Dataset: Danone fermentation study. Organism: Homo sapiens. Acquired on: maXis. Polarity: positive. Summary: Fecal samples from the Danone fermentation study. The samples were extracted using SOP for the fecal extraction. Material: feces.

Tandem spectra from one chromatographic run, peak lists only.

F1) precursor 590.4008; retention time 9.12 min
n,m/z (Th),Intensity
1,590.4014,999
2,587.4350,202
3,587.5486,179
4,588.4179,129
5,588.5524,110
6,303.1592,53
7,305.1758,39
8,511.2814,33
9,142.9364,29
10,313.2748,25
11,101.0719,22
12,183.1041,19
13,187.1285,18
14,307.1894,18
15,563.3907,18
16,197.1206,18
17,222.0998,17
18,161.0890,16

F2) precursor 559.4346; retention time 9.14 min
n,m/z (Th),Intensity
1,559.4305,999
2,275.1646,333
3,557.4128,324
4,261.1458,174
5,276.1636,85
6,273.1500,83
7,300.1636,60
8,556.4050,55
9,301.1738,53
10,557.4944,53
11,556.4669,45
12,262.1455,38
13,262.2563,37
14,274.1465,34
15,515.3817,32
16,397.3438,29
17,556.3542,28
18,516.3315,27

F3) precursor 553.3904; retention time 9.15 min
n,m/z (Th),Intensity
1,553.3928,999
2,313.1824,328
3,550.6305,170
4,550.4187,138
5,551.4162,98
6,142.9377,96
7,551.6323,85
8,511.2823,75
9,314.1840,37
10,263.2009,32
11,551.3442,32
12,512.2888,32
13,535.4944,30
14,550.4992,27
15,126.0592,23
16,252.1320,22
17,534.5149,22
18,534.4500,21

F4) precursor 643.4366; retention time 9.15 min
n,m/z (Th),Intensity
1,643.4417,999
2,233.0763,315
3,641.4865,294
4,361.2004,147
5,294.2427,68
6,640.9199,68
7,333.1639,63
8,640.4036,58
9,266.2516,54
10,237.2172,53
11,640.4961,51
12,164.9217,37
13,385.2358,36
14,234.0829,35
15,387.2140,35
16,183.1127,33
17,345.2051,31
18,399.2848,29

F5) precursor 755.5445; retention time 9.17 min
n,m/z (Th),Intensity
1,347.1820,999
2,755.5444,537
3,435.2728,366
4,182.0542,321
5,266.1468,309
6,345.1678,309
7,418.2704,238
8,348.1869,236
9,195.0630,211
10,753.5726,166
11,753.5339,113
12,349.1952,94
13,419.2701,93
14,436.2736,83
15,417.2643,76
16,346.1705,75
17,752.5662,74
18,653.5117,72

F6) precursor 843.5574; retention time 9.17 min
n,m/z (Th),Intensity
1,843.5569,999
2,841.5774,272
3,841.9144,110
4,820.5556,74
5,841.0742,71
6,821.0538,57
7,87.0447,53
8,840.5890,41
9,821.5542,37
10,841.2360,35
11,840.6364,34
12,840.9030,32
13,839.6101,32
14,822.0659,22
15,501.3866,20
16,841.4780,19
17,792.0359,19
18,839.6873,15

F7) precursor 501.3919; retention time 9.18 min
n,m/z (Th),Intensity
1,501.3906,999
2,499.3759,419
3,217.1199,240
4,201.0854,48
5,218.1218,38
6,215.1065,20
7,216.1042,18
8,307.2662,16
9,457.2804,14
10,499.4614,13
11,226.9508,11
12,458.3497,10
13,81.0702,10
14,498.4118,9
15,401.9336,9
16,372.3268,9
17,137.1322,8
18,399.2424,8

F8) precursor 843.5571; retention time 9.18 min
n,m/z (Th),Intensity
1,843.5590,999
2,841.5806,225
3,820.5562,106
4,841.9166,101
5,821.0557,79
6,841.0914,56
7,87.0436,52
8,840.6159,51
9,821.5618,34
10,839.5840,22
11,840.5535,21
12,840.9047,19
13,822.0679,16
14,791.5274,16
15,840.9492,15
16,841.2396,14
17,366.1471,13
18,841.4955,13

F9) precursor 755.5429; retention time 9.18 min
n,m/z (Th),Intensity
1,347.1816,999
2,755.5466,939
3,182.0556,655
4,266.1491,615
5,753.5820,456
6,435.2738,445
7,195.0629,398
8,418.2692,354
9,345.1645,242
10,752.5610,156
11,751.5681,153
12,417.2526,142
13,436.2764,129
14,267.1563,126
15,685.4777,124
16,413.2343,106
17,348.1840,87
18,346.1698,86

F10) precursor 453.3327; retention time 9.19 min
n,m/z (Th),Intensity
1,453.3317,999
2,187.0356,357
3,451.3735,76
4,205.0445,33
5,188.0384,23
6,450.4048,19
7,141.0709,9
8,186.9870,9

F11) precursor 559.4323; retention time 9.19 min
n,m/z (Th),Intensity
1,275.1607,999
2,559.4312,900
3,276.1635,200
4,557.4138,122
5,261.1423,73
6,556.4327,24
7,277.1666,22
8,515.3262,20

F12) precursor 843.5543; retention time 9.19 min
n,m/z (Th),Intensity
1,843.5540,999
2,841.5760,189
3,841.9122,110
4,841.0773,91
5,821.0605,73
6,820.5570,68
7,840.6165,39
8,821.5502,35
9,839.5530,28
10,87.0454,27
11,840.9059,24
12,839.6093,21
13,839.6442,21
14,601.4437,18
15,840.6766,18
16,791.5453,18
17,841.8233,18
18,792.0347,17

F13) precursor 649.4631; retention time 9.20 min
n,m/z (Th),Intensity
1,649.4628,999
2,647.4747,489
3,646.4663,439
4,337.1032,287
5,333.1641,110
6,393.2155,96
7,334.1736,70
8,335.1827,62
9,461.3593,62
10,645.4660,56
11,369.2549,50
12,361.2047,41
13,646.9464,37
14,647.9587,36
15,232.9073,35
16,505.3478,34
17,164.9200,34
18,370.2642,33

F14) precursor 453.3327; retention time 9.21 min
n,m/z (Th),Intensity
1,453.3333,999
2,187.0359,447
3,451.3738,61
4,188.0398,51
5,205.0458,45
6,450.4031,24
7,216.9207,18
8,451.2800,13
9,450.3111,11
10,226.1265,11
11,327.3974,10
12,451.4802,10
13,385.3058,10
14,83.0827,9

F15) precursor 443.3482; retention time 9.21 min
n,m/z (Th),Intensity
1,443.3490,999
2,441.3036,29
3,441.3515,28
4,101.0727,25
5,189.1520,24
6,310.9317,20
7,425.4339,19
8,312.2573,18
9,441.2760,17
10,426.4181,14
11,344.1696,13
12,315.0807,12
13,408.4239,11
14,423.2844,11
15,97.0993,11
16,440.3999,10
17,369.3130,10
18,440.3597,9

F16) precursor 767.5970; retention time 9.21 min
n,m/z (Th),Intensity
1,767.5987,999
2,765.5787,171
3,764.1831,102
4,764.5322,90
5,764.8570,55
6,763.8422,51
7,763.5464,38
8,485.2809,37
9,765.1886,30
10,337.1023,24
11,454.3433,22
12,701.4947,22
13,763.5102,20
14,764.0087,18
15,150.1292,16
16,206.1369,14
17,242.2815,13
18,469.3555,12

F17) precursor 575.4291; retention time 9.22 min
n,m/z (Th),Intensity
1,575.4290,999
2,573.4423,134
3,572.4398,22
4,261.1458,18
5,142.9392,16
6,319.2251,12
7,291.1921,11
8,262.1476,10
9,572.5092,8
10,287.1660,8
11,573.9064,8
12,164.9255,7
13,273.7118,7
14,288.1599,7
15,289.1412,6
16,527.3489,6
17,505.3736,6
18,551.0216,6

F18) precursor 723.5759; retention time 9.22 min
n,m/z (Th),Intensity
1,723.5735,999
2,721.5601,181
3,720.5165,54
4,100.9864,24
5,262.2521,23
6,101.0702,22
7,419.2583,21
8,420.2440,19
9,345.2035,19
10,685.4276,17
11,720.4087,16
12,435.2798,16
13,719.4885,16
14,721.0023,16
15,719.5679,15
16,295.2625,15
17,102.0739,14
18,704.9526,14

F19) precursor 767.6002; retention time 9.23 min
n,m/z (Th),Intensity
1,767.6021,999
2,765.5828,198
3,764.1899,117
4,764.5314,111
5,764.8668,74
6,763.5397,69
7,337.1079,44
8,765.1904,41
9,763.8356,31
10,485.2823,30
11,701.4971,22
12,487.3211,18
13,469.3529,17
14,764.7864,17
15,187.0410,16
16,764.0125,16
17,545.4136,15
18,702.4429,13

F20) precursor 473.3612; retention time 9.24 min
n,m/z (Th),Intensity
1,473.3610,999
2,471.3309,176
3,470.3704,16
4,165.0848,15
5,159.0937,14
6,301.2094,14
7,470.4390,14
8,163.1337,12
9,247.0793,12
10,91.0447,11
11,140.0809,10
12,240.1819,10
13,168.1406,10
14,237.1342,10
15,289.2652,10
16,432.3505,10
17,215.1083,9
18,145.0990,9

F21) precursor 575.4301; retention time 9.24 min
n,m/z (Th),Intensity
1,575.4303,999
2,573.4517,187
3,261.1470,80
4,572.4378,29
5,573.3536,24
6,573.2696,24
7,265.1443,18
8,572.3983,16
9,263.1716,11
10,291.1901,11
11,295.7171,10
12,262.1464,10
13,317.2145,10
14,572.4906,10
15,289.1388,9
16,319.2296,9
17,289.1708,9
18,164.9238,9

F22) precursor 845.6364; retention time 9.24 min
n,m/z (Th),Intensity
1,845.6343,999
2,843.5615,662
3,844.0608,572
4,841.9199,242
5,842.2457,181
6,841.5858,165
7,842.5886,126
8,821.0616,40
9,365.1405,35
10,820.5566,31
11,842.9174,31
12,843.2606,31
13,843.9234,25
14,821.5599,25
15,822.0621,20
16,842.0906,19
17,843.4424,19
18,822.5668,18

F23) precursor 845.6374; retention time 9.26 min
n,m/z (Th),Intensity
1,845.6358,999
2,843.5618,480
3,844.0633,426
4,842.5860,186
5,842.2556,152
6,841.9208,144
7,841.5929,143
8,843.6502,81
9,842.9247,45
10,365.1358,32
11,843.9288,31
12,227.2050,29
13,843.2454,26
14,559.3209,25
15,843.3915,24
16,820.5510,23
17,842.6844,22
18,501.3946,22

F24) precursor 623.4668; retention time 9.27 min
n,m/z (Th),Intensity
1,623.4662,999
2,211.0941,494
3,621.4520,249
4,621.5034,213
5,620.4579,135
6,395.3708,94
7,101.0706,56
8,212.0959,28
9,620.3749,28
10,317.1730,25
11,396.3752,25
12,164.9254,25
13,411.3720,21
14,619.4638,21
15,145.0992,19
16,153.0923,19
17,249.1474,19
18,199.1468,19

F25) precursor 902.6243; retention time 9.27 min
n,m/z (Th),Intensity
1,902.6279,999
2,899.6736,229
3,900.6741,94
4,898.6683,54
5,900.1468,51
6,900.5967,38
7,734.5416,11
8,898.9541,10
9,900.5228,10
10,900.4117,10
11,417.2365,10
12,621.4233,10
13,117.0873,10
14,795.5437,9
15,619.4321,9
16,880.2829,8
17,207.1018,8
18,617.4460,8

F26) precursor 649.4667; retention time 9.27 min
n,m/z (Th),Intensity
1,646.4748,999
2,649.4643,967
3,647.4808,599
4,645.4760,158
5,337.1050,99
6,333.1697,95
7,334.1689,90
8,369.2610,82
9,335.1834,81
10,646.5447,73
11,362.1989,55
12,439.3836,55
13,646.3943,55
14,647.9497,45
15,363.2204,42
16,647.3825,40
17,394.2368,39
18,505.3552,36

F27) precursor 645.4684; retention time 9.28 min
n,m/z (Th),Intensity
1,645.4674,999
2,643.4521,137
3,333.1672,134
4,642.4795,43
5,233.0777,35
6,331.1524,31
7,361.1946,29
8,361.2339,18
9,335.1717,17
10,578.5195,16
11,334.1726,14
12,232.9094,13
13,386.2306,12
14,359.1831,12
15,603.4373,12
16,641.9557,11
17,385.2244,11
18,359.2057,10

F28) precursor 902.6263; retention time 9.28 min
n,m/z (Th),Intensity
1,902.6247,999
2,899.6759,159
3,900.6689,118
4,898.6712,89
5,899.6009,44
6,900.1476,30
7,621.4224,13
8,563.3811,13
9,706.6492,13
10,898.6049,12
11,900.7581,11
12,617.4203,10
13,822.5742,9
14,893.6152,9
15,898.5599,9
16,573.4161,8
17,899.2755,8
18,139.0754,7

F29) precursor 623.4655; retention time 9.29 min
n,m/z (Th),Intensity
1,623.4641,999
2,211.0937,304
3,621.4485,235
4,621.4916,226
5,620.4782,126
6,395.3633,77
7,212.0974,72
8,211.1421,53
9,620.3747,49
10,313.1387,41
11,147.1163,38
12,159.1152,36
13,145.1022,34
14,343.1813,33
15,101.0727,30
16,317.1687,30
17,340.3486,30
18,345.1978,26

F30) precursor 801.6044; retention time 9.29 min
n,m/z (Th),Intensity
1,801.6067,999
2,799.5397,127
3,797.6223,48
4,798.6145,46
5,798.5626,30
6,517.2830,15
7,515.2867,14
8,228.2036,14
9,646.4761,13
10,601.4312,13
11,515.2548,12
12,799.4108,12
13,645.4619,12
14,226.9538,11
15,487.3725,11
16,227.1955,10
17,345.2055,9
18,602.4383,9
